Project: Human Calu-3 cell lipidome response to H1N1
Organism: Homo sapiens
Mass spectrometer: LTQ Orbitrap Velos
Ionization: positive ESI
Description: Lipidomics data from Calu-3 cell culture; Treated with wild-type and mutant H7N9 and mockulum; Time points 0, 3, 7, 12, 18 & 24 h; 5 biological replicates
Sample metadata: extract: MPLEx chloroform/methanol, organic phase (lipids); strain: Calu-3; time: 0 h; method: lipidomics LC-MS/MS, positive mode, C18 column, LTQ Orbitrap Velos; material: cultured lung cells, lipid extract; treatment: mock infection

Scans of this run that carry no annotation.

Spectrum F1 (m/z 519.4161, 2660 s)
173.1588 214
213.1309 334
236.0939 513
253.2426 656
264.1371 722
265.3152 999
266.1762 236
268.1739 710
280.9897 338
284.0642 661
288.1212 179
311.1687 246
338.9263 271
345.1411 722
357.0563 343
393.3727 409
404.1845 654
415.1804 574
434.1862 230
435.1837 201
439.4389 429
448.0998 254
458.0598 236
459.5305 577
461.1895 201
492.8710 424
502.7899 468
504.2786 522

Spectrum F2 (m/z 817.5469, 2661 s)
178.1267 266
183.9671 610
219.1909 647
269.0757 185
418.3859 205
455.4021 209
531.2151 151
535.5031 397
554.5177 205
557.5643 145
571.5015 172
575.8011 145
576.4545 173
597.8340 203
630.2063 257
632.5894 448
634.4299 435
659.5854 151
674.1064 165
688.4052 634
719.6442 234
744.5709 542
747.5675 347
757.5912 386
758.9197 405
785.7028 200
799.1523 990
800.6034 999

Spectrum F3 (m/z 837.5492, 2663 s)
183.9341 141
373.2524 76
399.1784 67
401.1915 62
415.4357 63
417.2869 162
460.2056 77
480.3990 83
546.6147 59
555.3673 143
619.5133 84
652.4742 66
669.9788 97
691.6909 83
703.4100 107
707.1650 62
715.4152 75
750.5917 256
763.4835 187
777.5032 107
778.5862 999
781.6401 84
789.0942 146
801.8070 136
802.8961 66
806.6583 111
819.5536 824
820.6287 201

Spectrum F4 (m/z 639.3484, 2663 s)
243.0189 12
255.0782 14
256.0815 11
281.1302 24
282.1331 30
283.1352 13
294.1335 9
311.1408 39
312.1439 57
313.1463 39
337.1930 16
338.1962 32
339.1985 25
354.1917 8
367.2034 47
368.2066 88
369.2094 67
375.1122 22
376.1157 36
377.1170 28
385.2138 10
386.2162 20
387.2198 19
431.1748 89
432.1781 216
433.1806 224
607.3231 8
639.3475 999

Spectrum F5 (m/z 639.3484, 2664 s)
281.1827 31
282.1931 61
311.2202 23
312.1818 29
313.2401 29
338.2528 31
339.3834 68
345.0596 23
353.3434 146
367.3626 31
368.2942 90
369.1421 41
372.2681 28
375.1125 190
376.1507 426
377.1432 356
386.3252 51
418.2132 64
419.2509 33
431.2186 353
432.2024 789
433.1826 999
434.1085 28
515.6554 28
583.3401 208
595.6422 44
607.4438 29
609.5801 27

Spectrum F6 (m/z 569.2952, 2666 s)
401.1067 190
457.1690 999
513.2320 142

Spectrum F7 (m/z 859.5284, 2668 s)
264.9666 28
282.9730 999
577.5486 309
599.5374 332
617.5529 67

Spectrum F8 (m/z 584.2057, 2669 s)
163.0605 22
237.0792 999
238.0797 296
239.0756 528
311.0973 43
312.0986 22
313.0954 60

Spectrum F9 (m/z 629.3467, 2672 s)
145.1517 220
159.1630 516
163.0436 226
174.9977 448
189.1898 342
203.1702 211
205.1963 223
215.2436 277
240.2767 429
260.0868 241
267.2019 670
298.2537 262
313.3612 715
314.3123 223
340.3343 509
345.3751 623
353.1606 352
372.4411 999
427.3896 248
456.9196 274
470.7506 216
555.5674 368
570.5449 907
573.6249 234
585.6309 252
611.1783 273
612.2192 257
620.1151 367

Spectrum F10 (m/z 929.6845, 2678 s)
287.1069 222
425.2775 122
469.4546 922
483.5091 999
573.2154 83
601.6655 108
616.4110 87
631.7710 99
668.7527 77
669.5938 160
677.6065 67
687.7316 61
721.8422 112
810.7344 152
825.5161 79
826.5267 144
829.4008 109
831.7388 82
844.5651 302
853.6995 55
865.9542 118
870.4708 92
871.7979 70
877.7554 159
883.8831 98
898.0177 232
911.9644 171
916.1206 111

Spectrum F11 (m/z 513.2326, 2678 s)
345.0441 119
401.1064 552
457.1688 999

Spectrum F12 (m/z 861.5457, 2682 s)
265.0381 26
282.9972 999
283.9858 365
284.9671 242
577.6389 86
578.7321 141
579.5660 362
599.6357 52
600.7355 140
601.5814 387
605.3730 27
619.6398 56
843.5481 76

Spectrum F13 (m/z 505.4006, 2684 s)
125.0957 63
174.2090 153
280.8780 70
297.0512 68
311.1569 118
315.0882 66
324.1206 47
391.3256 151
393.3634 162
417.4421 77
428.4446 125
433.2873 72
445.1173 187
447.4613 138
448.2295 29
451.5246 280
463.0243 131
469.4401 130
473.7114 102
475.3138 48
487.4843 999
488.5158 392
496.5123 245

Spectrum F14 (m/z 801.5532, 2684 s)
184.0634 999
185.0775 423
219.1932 156
255.3055 209
365.1772 106
443.2158 242
453.3447 148
463.2529 293
489.3146 704
546.3334 183
552.5710 114
596.6195 123
600.7285 141
617.6401 110
618.5249 180
677.8048 174
697.9098 155
703.8473 199
742.4526 932
743.5367 120
757.6315 157
759.9374 204
765.3684 110
770.6364 324
774.7921 138
782.8071 330
783.6007 210
784.5255 240

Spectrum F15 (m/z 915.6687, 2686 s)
286.9724 999
321.1515 109
415.2416 64
467.1836 75
469.3462 609
497.3553 98
585.4116 73
616.3380 146
623.7078 65
651.4529 168
653.1144 164
659.4017 97
687.6229 64
702.6689 90
728.5400 58
730.9445 67
751.5452 143
753.5989 150
754.4304 188
760.0297 92
796.7959 87
828.7268 62
829.6399 124
841.8683 71
857.7396 351
869.7633 73
897.8125 284
898.7172 81

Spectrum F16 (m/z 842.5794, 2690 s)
184.0295 495
322.0338 129
388.3268 153
488.4343 138
500.6649 183
540.3302 182
587.2643 147
609.4937 136
618.6217 241
622.6294 161
637.2551 194
642.5656 130
643.5494 120
657.8881 318
659.4616 290
665.6208 205
667.5518 138
697.5115 210
701.4541 215
738.6853 132
751.6013 229
752.3872 155
753.6960 184
757.6371 175
814.9630 152
824.8293 999
825.4603 588
836.7886 130

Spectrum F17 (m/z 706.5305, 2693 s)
184.0477 999
274.2922 93
330.0609 140
358.3609 153
366.2339 215
369.1729 242
385.1545 225
407.1948 309
450.3623 444
481.5594 43
483.4106 621
519.6716 295
604.7327 132
626.7589 428
675.2991 452
678.1267 473
684.2148 244
687.8048 121
688.5326 770
698.6034 97

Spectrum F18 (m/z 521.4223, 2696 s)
123.1197 107
169.1664 124
183.1668 379
184.0731 295
197.1063 105
237.2222 391
241.0472 137
244.1720 145
249.1818 194
293.3157 163
303.1096 94
340.0101 131
343.2568 144
388.2534 89
393.2528 161
427.2734 322
437.3532 82
439.4660 318
451.2691 91
461.3315 314
463.6911 141
469.4292 86
480.2692 80
485.5730 291
503.7036 954
504.5243 999
512.5070 998
513.3123 142

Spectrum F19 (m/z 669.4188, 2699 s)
203.2063 56
207.8712 70
275.1451 102
284.2194 109
297.3258 124
327.0409 72
349.1924 80
365.0956 49
369.2094 126
413.4299 174
417.4854 84
468.2455 87
481.4827 78
534.9029 73
545.7275 55
550.0839 94
569.2603 181
571.8448 118
595.4975 156
599.6221 104
607.3083 53
612.2198 53
613.3621 999
614.4521 153
619.8770 224
626.9441 124
651.9393 670
654.5045 55

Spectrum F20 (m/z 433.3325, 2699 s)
98.9843 999
149.0237 26
208.9531 187
210.9500 250
212.9462 31
320.9189 45
322.9165 32

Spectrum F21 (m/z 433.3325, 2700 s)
85.0809 20
99.0902 21
208.9819 91
210.8910 129
275.1554 60
289.1041 56
303.2676 22
318.9480 123
320.8479 999
322.8892 739
377.0982 56

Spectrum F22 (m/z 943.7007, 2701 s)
286.8803 27
328.1921 26
483.3295 999
484.1363 33
575.4738 30
603.9069 57
605.1783 35
631.2709 42
660.8478 26
667.5111 54
679.6058 34
683.5535 208
684.4217 81
688.3926 34
736.6476 37
744.1776 40
763.7479 26
809.6234 28
832.9689 45
856.4387 51
858.2782 35
884.4989 90
887.6967 36
899.0331 53
907.5289 174
925.7633 62
926.5574 68
929.5707 36

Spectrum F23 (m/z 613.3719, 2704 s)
444.1805 88
445.1837 114
499.2390 52
500.2427 490
501.2456 999
556.3061 57
557.3080 250

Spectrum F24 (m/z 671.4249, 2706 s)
184.1189 238
205.2527 330
285.7570 129
311.2893 173
312.3524 226
335.3737 99
358.3024 101
415.4203 324
441.6658 114
447.5329 232
464.5667 136
496.3615 161
502.0226 109
509.4610 115
535.4940 187
547.3604 209
559.4269 217
592.5896 275
612.5379 727
613.3455 632
614.5975 211
626.5297 345
637.2502 210
645.7569 202
652.5936 198
653.4891 999
654.5499 144
655.2394 105

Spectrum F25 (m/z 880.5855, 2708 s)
184.0731 234
286.9901 999
305.0019 50
463.2228 36
538.5105 34
543.4132 21
584.0601 21
625.2668 27
708.9165 21
719.4510 36
721.2109 27
783.2184 21

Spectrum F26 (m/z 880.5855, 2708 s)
268.9594 22
286.9421 999
287.9610 21
437.0174 20
463.4082 38
556.6239 175
577.8567 20
617.6449 22
623.9280 22
625.3875 152
639.7045 21
793.5857 76
821.0071 26
821.8623 96
862.9082 87
863.6219 100
872.1356 24
875.0697 40

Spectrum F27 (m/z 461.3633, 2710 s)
83.1042 35
85.1112 140
141.1090 584
149.0575 54
155.1453 429
167.0067 23
289.0769 999
303.0960 723
307.1646 360
321.1702 289

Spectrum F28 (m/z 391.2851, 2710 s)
88.9783 347
113.1037 324
141.0420 188
188.9713 422
292.1190 646
314.3370 841
333.2553 999
335.4019 803
373.2039 852

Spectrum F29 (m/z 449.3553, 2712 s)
121.0236 72
141.0552 413
142.1466 418
143.1422 152
149.0523 227
168.1723 94
277.0302 96
289.2495 494
290.1961 933
291.2076 999
294.2620 138
308.2946 190
309.3732 429
329.2612 70
351.3129 148
361.3521 143
371.4517 71
385.4021 111
393.1878 401
405.1669 152
408.4267 100
413.4610 78
414.3621 105
417.4217 169
421.1339 111
431.3855 640
432.3980 381
433.3909 177

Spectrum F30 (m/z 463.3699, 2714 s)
83.1089 96
141.1613 473
142.1001 478
143.0251 88
151.1571 76
155.1546 297
156.1892 367
184.0538 92
193.1509 96
289.0331 310
290.1396 930
291.2104 972
295.2099 137
303.0909 556
304.2115 720
305.1702 999
307.0727 108
308.3425 249
309.2523 161
322.1285 84
323.2703 214
333.0897 227
351.1658 560
381.3456 82
417.4697 74
435.2899 72
445.4454 647
446.2898 283

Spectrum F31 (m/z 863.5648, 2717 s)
282.9839 333
284.0886 236
285.0617 311
477.4534 147
507.2400 193
578.4830 155
580.5659 240
586.6439 160
599.2945 191
603.6527 304
607.5603 196
617.8701 163
717.3961 180
742.4048 290
744.8638 178
758.7019 151
775.5881 182
776.6425 503
805.5780 293
807.5829 395
813.3790 234
819.6334 194
828.7448 177
831.5878 159
842.4353 315
845.4924 999
846.6561 367
854.2140 150

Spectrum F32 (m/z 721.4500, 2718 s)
125.0000 20
184.0732 999
185.0769 39

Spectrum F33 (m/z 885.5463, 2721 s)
282.9764 999
603.5377 461
621.4375 23
625.5386 544
643.5946 78

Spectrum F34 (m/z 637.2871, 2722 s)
449.1793 125
450.1728 60
525.2850 30
581.3293 999

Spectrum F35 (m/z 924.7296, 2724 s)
299.1263 71
302.9619 205
344.3881 37
345.3333 88
488.1678 36
545.3173 77
569.1992 40
587.3296 81
619.3995 48
627.7222 55
660.3815 107
661.3562 57
664.4766 999
665.5572 592
667.2590 46
683.5510 55
701.0891 56
706.5444 77
707.5854 66
716.3291 41
743.3011 38
839.4567 36
850.7332 94
864.5696 70
881.5339 55
906.6368 42
907.7014 78
924.7389 630

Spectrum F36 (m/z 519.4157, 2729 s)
179.0844 56
237.2122 19
263.2288 182
372.3738 47
393.8113 77
398.1155 116
411.3341 121
434.2444 38
445.4080 96
474.4860 72
483.7352 116
484.4664 138
487.6932 60
501.5155 390
502.4235 225
519.4136 999

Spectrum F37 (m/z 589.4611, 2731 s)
163.0825 47
187.0198 76
197.1352 59
233.0944 74
251.2358 193
259.1763 91
265.2715 406
307.2007 97
313.3035 999
319.0047 86
321.2368 83
327.3195 314
339.3227 189
457.3963 109
469.4892 80
491.2604 51
497.4381 71
504.2546 85
515.4747 114
527.3540 104
528.4842 128
529.5579 47
531.3258 422
532.0734 63
562.3105 50
570.5187 111
571.4559 552
572.4019 91

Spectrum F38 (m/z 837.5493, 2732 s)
475.4473 118
504.8750 122
527.2798 225
533.1436 118
541.4642 66
599.3505 122
635.2361 64
639.5239 70
644.7015 110
649.5100 141
654.6606 308
697.7427 176
705.6987 89
725.9275 146
739.6165 84
752.5576 172
763.5739 108
775.9432 75
777.4946 365
778.5929 999
780.7789 128
781.6699 192
792.3177 170
803.3634 116
805.3756 146
818.6545 124
819.7974 413
820.9119 102

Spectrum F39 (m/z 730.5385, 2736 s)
179.0483 48
184.0792 315
220.2135 61
529.6525 156
577.1606 82
625.2906 62
630.7429 131
657.4325 54
671.6376 80
672.4426 275
674.4449 213
688.5632 299
694.8807 57
703.4363 112
705.2566 58
711.4503 373
712.7893 57
714.3728 94
722.1481 57
730.5341 999

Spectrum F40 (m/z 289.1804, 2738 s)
97.0758 101
191.0820 236
199.0023 185
219.0514 80
229.0677 128
247.9116 101
271.1982 999

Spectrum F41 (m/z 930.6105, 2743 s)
287.0146 770
328.1208 84
377.1195 87
469.3889 241
470.4944 410
483.4352 767
484.2902 386
592.2789 101
610.5516 104
622.2115 81
643.6150 111
645.9282 98
647.2959 153
648.3671 146
670.6350 194
723.6324 95
741.6399 122
768.6475 104
784.5724 99
797.6001 123
830.4866 83
845.8971 155
851.5188 77
854.7982 156
871.7168 137
900.4094 95
912.7172 352
930.6223 999

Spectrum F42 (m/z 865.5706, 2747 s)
303.3466 78
310.1539 206
323.0383 85
439.3323 66
482.3767 111
492.2893 128
548.4913 141
549.2843 114
579.4193 82
582.3715 71
583.3040 110
590.6056 121
609.2770 113
615.7285 66
667.5621 106
699.4832 79
720.7128 72
767.6646 90
788.7368 246
794.5593 97
795.4147 60
807.5726 144
808.4451 136
809.5658 184
829.7369 139
835.8270 63
847.7371 999
848.4471 164

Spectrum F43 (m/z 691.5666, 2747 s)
124.9999 29
184.0732 999
185.0768 266
186.0775 119

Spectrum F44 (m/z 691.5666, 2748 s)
151.0642 163
184.1978 999
198.0908 234
210.0002 312
227.2464 303
325.1726 180
362.4418 632
422.2393 295
511.4540 534
518.0811 517
567.6229 764
618.8367 577
635.6085 378
636.2853 156
647.5201 192
648.3116 891
649.2803 502
661.2186 113
673.6127 701
674.6724 812
677.2843 503

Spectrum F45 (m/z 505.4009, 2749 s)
181.0767 87
194.0271 52
199.2502 154
249.2779 62
253.0345 76
266.2990 88
283.2068 54
312.2302 96
347.2610 122
351.1814 220
355.1082 83
371.3805 75
394.4555 237
406.3229 117
429.3636 44
432.2024 154
443.7079 92
444.3314 89
445.3037 385
446.3867 147
451.4504 89
459.3864 188
469.4586 69
470.5599 119
477.7973 274
486.6995 367
487.5638 999
488.3039 372

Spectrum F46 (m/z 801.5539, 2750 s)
167.0337 56
184.1048 999
185.0077 273
363.1096 133
419.2324 68
449.8796 74
463.4995 160
475.1166 49
527.1885 84
537.2130 110
583.1230 52
607.3729 136
614.2847 113
616.7675 40
658.4089 95
664.8892 87
680.4307 170
703.6129 93
713.6913 51
741.5367 51
745.7659 172
757.6530 337
759.3071 348
782.6753 212
783.7902 422
784.5990 753

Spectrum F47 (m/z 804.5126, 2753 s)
120.9662 157
124.0370 68
184.0731 439
222.0135 999
279.2683 43
463.2214 63
605.4896 50
703.4678 48

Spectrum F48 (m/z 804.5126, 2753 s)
183.9744 109
221.9446 984
463.3246 51
564.2809 184
583.5314 171
605.5756 169
703.4954 999
704.2693 33
745.6550 37
786.6477 43

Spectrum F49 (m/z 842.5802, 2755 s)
184.1633 885
435.3405 177
503.2856 179
504.3441 166
531.8428 226
533.5502 129
542.5027 195
622.3643 338
643.7695 570
655.5533 234
657.7602 404
659.4324 198
668.5394 190
684.5828 479
711.4471 290
715.7910 289
726.3970 198
728.6608 129
734.1123 117
741.4603 246
744.7000 156
757.7380 341
782.5103 215
783.6821 919
784.4557 127
797.7365 119
824.7709 999
825.7362 451

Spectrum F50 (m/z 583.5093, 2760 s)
149.1170 51
201.2125 48
215.1981 48
219.2681 105
221.0316 48
267.2659 54
269.2852 262
279.2664 999
281.2847 64
285.3087 179
351.2982 55
359.7589 57
393.2522 52
425.4752 96
428.2504 95
429.1635 178
442.4680 57
443.3077 116
491.5477 270
509.4756 175
521.5093 48
523.3735 56
525.5123 79
527.3334 78
547.6893 91
551.4892 48
565.6088 672
566.6746 80

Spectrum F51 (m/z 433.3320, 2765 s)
98.9843 999
149.0232 54
208.9529 233
210.9498 303
212.9468 30
320.9183 63
322.9158 50
